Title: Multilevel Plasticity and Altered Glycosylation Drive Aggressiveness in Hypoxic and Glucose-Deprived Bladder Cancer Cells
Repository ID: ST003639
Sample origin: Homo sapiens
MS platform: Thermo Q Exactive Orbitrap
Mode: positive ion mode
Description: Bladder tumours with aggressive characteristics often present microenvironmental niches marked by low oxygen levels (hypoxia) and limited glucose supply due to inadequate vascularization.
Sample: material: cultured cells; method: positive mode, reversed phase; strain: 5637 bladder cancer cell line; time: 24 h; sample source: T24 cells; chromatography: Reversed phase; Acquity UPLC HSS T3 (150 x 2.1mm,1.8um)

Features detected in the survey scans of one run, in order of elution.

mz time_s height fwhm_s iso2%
136.0382 389 1.1e5 42 -
258.0648 389 9.5e4 175 -
125.9912 389 7.6e4 19 -
166.9547 389 6.7e4 9 -
205.1588 389 6.0e4 13 -
168.9805 391 9.1e4 267 -
109.0111 391 6.8e4 141 -
223.1692 392 1.1e5 102 -
200.0832 392 1.0e5 217 -
117.9598 392 8.9e4 158 -
113.9700 392 8.4e4 6 -
199.9989 392 6.8e4 23 -
109.0765 392 6.8e4 18 -
173.9294 392 6.3e4 13 -
408.2573 392 5.4e4 14 -
136.0634 393 2.0e5 34 -
110.0512 393 9.9e4 87 -
102.0617 393 9.0e4 98 -
167.0704 393 7.3e4 64 -
177.0911 393 6.4e4 24 -
114.1240 393 4.9e4 8 -
126.0055 394 1.1e5 160 -
99.5128 396 1.2e5 203 -
179.1431 396 6.6e4 97 -
498.4597 396 6.2e4 22 -
164.1151 396 6.1e4 27 -
153.9984 396 6.0e4 13 -
263.1603 397 3.2e5 9 -
99.0142 397 3.1e5 24 -
514.3160 397 2.8e5 9 -
286.3102 397 2.3e5 9 -
384.0413 397 2.2e5 8 -
254.0836 397 2.2e5 9 -
235.0687 397 2.0e5 8 -
255.5819 397 1.6e5 6 -
499.1637 397 1.3e5 6 -
206.1903 397 1.3e5 6 -
418.3887 397 1.3e5 8 -
421.2193 397 1.1e5 8 -
306.2424 397 9.9e4 10 -
